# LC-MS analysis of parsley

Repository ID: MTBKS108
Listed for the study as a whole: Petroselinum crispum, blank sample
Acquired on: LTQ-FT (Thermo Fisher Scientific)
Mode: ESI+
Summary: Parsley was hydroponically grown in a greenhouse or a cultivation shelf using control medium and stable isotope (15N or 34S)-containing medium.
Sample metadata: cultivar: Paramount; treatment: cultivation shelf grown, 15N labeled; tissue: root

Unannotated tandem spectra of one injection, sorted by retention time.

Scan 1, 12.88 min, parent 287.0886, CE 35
124.936 (100)

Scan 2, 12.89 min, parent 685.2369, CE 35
303.046 (82), 313.091 (50), 377.682 (48), 558.815 (100), 598.982 (54)

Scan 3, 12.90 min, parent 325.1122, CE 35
126.979 (14), 144.990 (21), 162.951 (34), 223.011 (5), 247.099 (5), 253.078 (16), 258.810 (17), 268.199 (11), 269.273 (6), 271.097 (42), 288.280 (27), 288.960 (100), 307.107 (11)

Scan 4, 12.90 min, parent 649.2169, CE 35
326.672 (100), 383.791 (35), 433.350 (29), 530.465 (16), 591.688 (49), 593.544 (75), 631.785 (32)

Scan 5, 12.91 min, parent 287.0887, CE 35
124.952 (100)

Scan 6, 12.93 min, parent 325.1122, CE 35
126.993 (12), 145.016 (17), 162.881 (26), 223.090 (3), 247.144 (4), 252.969 (12), 258.869 (14), 268.215 (12), 269.183 (4), 271.019 (38), 288.154 (13), 289.018 (100), 307.077 (8)

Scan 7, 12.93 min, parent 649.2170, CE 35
304.171 (46), 324.796 (100), 364.689 (25), 369.259 (65), 383.272 (28), 392.758 (73), 448.459 (52), 452.791 (36), 458.221 (26), 568.733 (15), 577.919 (52), 589.384 (69), 602.933 (23), 605.090 (37), 621.882 (46), 631.984 (60), 632.717 (24)

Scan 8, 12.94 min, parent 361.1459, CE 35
126.960 (5), 145.038 (5), 163.046 (3), 181.023 (6), 199.146 (5), 276.942 (3), 288.969 (18), 306.794 (14), 324.208 (22), 324.926 (100), 326.003 (12), 342.265 (19), 342.915 (74), 343.969 (6)

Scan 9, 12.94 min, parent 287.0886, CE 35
124.953 (100)

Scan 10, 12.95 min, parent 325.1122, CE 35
127.034 (15), 145.021 (20), 162.929 (27), 223.150 (4), 247.029 (4), 253.105 (13), 258.841 (17), 268.242 (12), 269.186 (6), 271.000 (37), 288.346 (19), 288.992 (100), 307.224 (8)

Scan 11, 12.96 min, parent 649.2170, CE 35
280.266 (22), 281.049 (60), 325.084 (32), 349.266 (65), 365.778 (19), 368.385 (56), 483.427 (65), 485.793 (87), 577.709 (56), 605.535 (56), 617.726 (38), 630.606 (100)

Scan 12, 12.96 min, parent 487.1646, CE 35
163.136 (3), 211.048 (3), 229.223 (3), 252.947 (4), 271.127 (11), 289.089 (24), 306.745 (8), 325.125 (100), 431.418 (4), 452.043 (5)

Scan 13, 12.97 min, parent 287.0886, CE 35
124.942 (100)

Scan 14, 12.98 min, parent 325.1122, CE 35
96.898 (3), 126.979 (16), 144.993 (24), 162.868 (33), 216.852 (4), 223.140 (4), 247.057 (6), 253.019 (14), 258.933 (20), 268.171 (12), 269.274 (6), 271.023 (43), 288.331 (25), 288.983 (100), 307.108 (8)

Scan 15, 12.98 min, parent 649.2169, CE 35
325.257 (19), 338.347 (23), 383.674 (75), 392.371 (29), 418.023 (19), 517.882 (25), 545.359 (100), 558.837 (85), 604.522 (19), 631.218 (21)

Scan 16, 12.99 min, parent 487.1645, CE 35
162.984 (8), 223.211 (5), 252.926 (4), 258.769 (5), 271.008 (9), 289.238 (13), 307.020 (6), 325.019 (100), 375.265 (4), 431.346 (5)

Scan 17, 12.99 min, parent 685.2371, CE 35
303.363 (37), 350.683 (50), 351.418 (45), 510.539 (37), 598.199 (100), 609.594 (32), 624.939 (41)

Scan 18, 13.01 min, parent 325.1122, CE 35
126.964 (12), 144.987 (20), 162.879 (29), 223.045 (4), 247.037 (4), 253.165 (12), 258.925 (14), 268.184 (16), 269.189 (6), 270.986 (40), 288.033 (11), 288.888 (100), 306.980 (9)

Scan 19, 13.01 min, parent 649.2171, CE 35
306.089 (32), 325.179 (24), 349.265 (39), 383.695 (19), 384.447 (41), 397.842 (50), 433.383 (35), 532.592 (100), 560.482 (77), 575.434 (45), 611.631 (79)

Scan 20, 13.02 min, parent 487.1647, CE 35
144.858 (6), 162.811 (7), 223.106 (7), 253.041 (12), 259.026 (8), 271.090 (9), 289.263 (24), 307.080 (4), 325.118 (100), 341.143 (5), 375.456 (3)

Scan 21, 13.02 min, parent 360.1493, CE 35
126.993 (4), 144.934 (3), 162.979 (7), 180.020 (5), 198.117 (6), 258.887 (6), 276.848 (4), 289.064 (20), 306.797 (11), 324.213 (18), 325.015 (100), 341.773 (7), 343.088 (49)

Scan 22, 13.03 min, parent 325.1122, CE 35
126.958 (10), 144.957 (19), 163.029 (25), 222.906 (4), 247.111 (4), 253.069 (11), 258.959 (15), 268.278 (14), 269.218 (7), 271.023 (33), 288.846 (100), 307.061 (8)

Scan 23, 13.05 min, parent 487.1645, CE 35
144.922 (7), 163.130 (7), 229.073 (3), 234.748 (8), 271.172 (15), 289.085 (19), 324.932 (100), 335.810 (3), 374.352 (4), 431.218 (10), 451.428 (4), 469.232 (9)

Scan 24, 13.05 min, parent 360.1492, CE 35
126.966 (3), 144.977 (5), 179.970 (5), 198.060 (6), 259.055 (5), 276.804 (7), 288.925 (22), 306.862 (11), 324.151 (15), 324.882 (100), 342.356 (12), 342.989 (60)

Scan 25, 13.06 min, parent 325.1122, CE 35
127.030 (15), 144.980 (21), 162.929 (36), 222.910 (5), 247.104 (6), 253.012 (16), 258.869 (17), 268.208 (14), 269.214 (8), 271.097 (45), 288.344 (30), 288.946 (100), 307.110 (10)

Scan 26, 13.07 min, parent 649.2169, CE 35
325.362 (85), 371.306 (100), 526.547 (95), 591.348 (53)

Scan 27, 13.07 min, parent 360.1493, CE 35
127.090 (7), 162.992 (5), 180.102 (6), 198.087 (10), 258.951 (5), 288.953 (17), 306.998 (9), 324.193 (18), 324.942 (100), 341.374 (8), 342.836 (72)

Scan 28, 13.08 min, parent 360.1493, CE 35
127.075 (4), 144.863 (3), 162.955 (6), 199.104 (5), 258.904 (5), 276.767 (8), 288.335 (5), 289.060 (15), 306.965 (12), 324.085 (10), 324.921 (100), 325.955 (7), 342.049 (9), 342.920 (85), 344.212 (3)

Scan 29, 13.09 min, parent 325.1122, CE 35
96.985 (4), 126.928 (14), 144.916 (21), 162.945 (34), 223.035 (5), 247.128 (7), 253.030 (17), 258.075 (5), 258.987 (19), 268.167 (24), 269.229 (7), 271.075 (48), 289.090 (100), 307.180 (8)

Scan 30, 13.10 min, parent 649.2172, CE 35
309.214 (65), 451.504 (40), 477.765 (32), 491.929 (100), 525.392 (78), 602.427 (61), 605.791 (57)

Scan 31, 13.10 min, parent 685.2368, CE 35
434.812 (100)

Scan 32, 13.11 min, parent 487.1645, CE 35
162.858 (4), 179.150 (4), 195.137 (19), 253.049 (8), 257.909 (4), 271.119 (4), 287.325 (4), 288.137 (4), 289.146 (31), 290.712 (4), 306.727 (18), 325.024 (100), 337.223 (4), 341.283 (8), 427.483 (11)

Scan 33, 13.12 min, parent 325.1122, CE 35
126.955 (15), 144.960 (17), 162.891 (27), 216.901 (4), 223.097 (4), 247.060 (5), 253.059 (13), 258.200 (3), 259.036 (13), 268.210 (25), 269.177 (7), 271.012 (36), 288.202 (11), 288.922 (100), 307.033 (9)

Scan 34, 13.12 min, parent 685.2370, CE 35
333.277 (28), 420.337 (76), 436.475 (32), 487.315 (100)

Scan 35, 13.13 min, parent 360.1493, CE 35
126.910 (5), 145.108 (4), 180.216 (5), 198.093 (6), 258.171 (3), 259.007 (4), 288.922 (20), 306.956 (10), 324.240 (25), 325.011 (100), 342.397 (26), 342.998 (68)

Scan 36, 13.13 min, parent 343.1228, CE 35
126.977 (6), 127.957 (4), 144.953 (6), 162.878 (11), 180.076 (7), 180.944 (15), 247.047 (7), 258.835 (9), 271.035 (21), 281.102 (3), 288.306 (6), 288.987 (57), 296.318 (6), 297.328 (5), 306.726 (4), 325.219 (100)

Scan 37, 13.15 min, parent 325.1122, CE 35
127.057 (15), 144.946 (16), 162.947 (26), 217.000 (3), 223.097 (3), 247.060 (6), 253.054 (14), 258.842 (16), 268.175 (29), 269.282 (10), 270.998 (38), 288.166 (16), 288.895 (100), 307.089 (9)

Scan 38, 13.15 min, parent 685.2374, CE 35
315.468 (82), 419.506 (100), 517.476 (30)

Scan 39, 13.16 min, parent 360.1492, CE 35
107.064 (8), 127.085 (9), 178.173 (7), 179.156 (6), 182.799 (4), 197.987 (9), 229.018 (4), 229.881 (6), 247.122 (4), 259.068 (5), 273.972 (7), 289.063 (14), 293.942 (11), 298.860 (15), 299.769 (6), 306.976 (4), 324.944 (100), 342.328 (22)

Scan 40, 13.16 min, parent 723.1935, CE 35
333.224 (54), 376.679 (77), 705.570 (100)

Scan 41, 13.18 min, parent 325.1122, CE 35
97.002 (3), 127.053 (15), 144.903 (20), 162.878 (32), 217.002 (3), 222.888 (4), 247.164 (6), 253.075 (14), 258.837 (14), 268.218 (55), 269.212 (15), 271.088 (42), 288.323 (23), 289.061 (100), 307.186 (8)

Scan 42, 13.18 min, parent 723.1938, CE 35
343.353 (100), 423.307 (55), 526.088 (45)

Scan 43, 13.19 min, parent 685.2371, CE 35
643.194 (100)

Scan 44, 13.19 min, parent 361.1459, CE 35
126.975 (4), 144.984 (4), 162.863 (4), 181.228 (3), 199.153 (5), 259.055 (4), 276.795 (5), 289.061 (15), 306.889 (12), 324.133 (11), 324.876 (100), 325.854 (7), 342.257 (16), 342.991 (61)

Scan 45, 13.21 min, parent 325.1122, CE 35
96.973 (3), 127.044 (18), 144.943 (21), 162.854 (33), 216.959 (4), 222.947 (5), 247.084 (5), 252.991 (14), 258.876 (17), 268.187 (66), 269.213 (16), 270.993 (51), 289.081 (100), 307.098 (14)

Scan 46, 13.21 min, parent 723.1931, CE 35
439.800 (100)

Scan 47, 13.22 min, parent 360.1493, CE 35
102.082 (9), 145.142 (29), 159.101 (6), 175.100 (15), 183.180 (6), 213.890 (13), 228.259 (10), 230.235 (6), 246.154 (9), 259.096 (12), 262.230 (6), 288.869 (52), 303.296 (23), 309.813 (11), 317.217 (22), 324.374 (7), 324.990 (50), 342.794 (100)

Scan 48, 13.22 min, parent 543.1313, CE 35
363.165 (39), 381.176 (100)

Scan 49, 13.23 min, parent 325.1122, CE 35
97.084 (3), 126.968 (14), 144.991 (19), 162.897 (30), 222.938 (4), 247.084 (5), 252.998 (12), 258.877 (14), 268.186 (65), 269.232 (17), 271.034 (36), 288.152 (12), 289.012 (100), 306.980 (9)

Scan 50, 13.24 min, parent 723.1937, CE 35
722.738 (100)

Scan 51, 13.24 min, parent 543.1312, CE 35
363.185 (41), 381.136 (100)

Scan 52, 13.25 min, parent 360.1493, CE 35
126.919 (6), 144.967 (6), 180.111 (6), 198.159 (4), 258.989 (4), 276.838 (5), 289.043 (16), 307.044 (12), 323.813 (8), 324.917 (100), 342.220 (7), 342.956 (68)

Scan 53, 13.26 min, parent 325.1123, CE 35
127.035 (8), 144.901 (14), 163.005 (26), 223.054 (4), 247.167 (4), 253.073 (9), 259.101 (11), 268.207 (85), 269.284 (19), 271.094 (32), 288.829 (100), 307.005 (8)

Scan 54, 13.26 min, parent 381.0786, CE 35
200.981 (100), 219.155 (96), 249.153 (3), 253.116 (4), 362.237 (7)

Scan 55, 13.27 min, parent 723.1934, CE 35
392.990 (100), 561.460 (30)

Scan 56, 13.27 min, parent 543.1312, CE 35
363.148 (41), 381.129 (100)

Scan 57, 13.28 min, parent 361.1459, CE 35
126.994 (4), 144.964 (3), 163.038 (5), 180.025 (4), 198.146 (5), 199.120 (4), 258.978 (6), 276.721 (5), 288.942 (16), 306.871 (14), 324.125 (14), 324.940 (100), 325.929 (8), 342.284 (22), 342.902 (87), 343.926 (5)

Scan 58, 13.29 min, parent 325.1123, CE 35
127.025 (10), 144.973 (16), 162.873 (23), 212.188 (5), 253.024 (12), 259.022 (11), 268.203 (100), 269.208 (20), 271.123 (32), 288.837 (87), 307.114 (9)

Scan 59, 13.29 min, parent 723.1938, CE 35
441.198 (100), 531.490 (60)

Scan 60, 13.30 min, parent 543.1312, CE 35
363.210 (47), 381.242 (100)
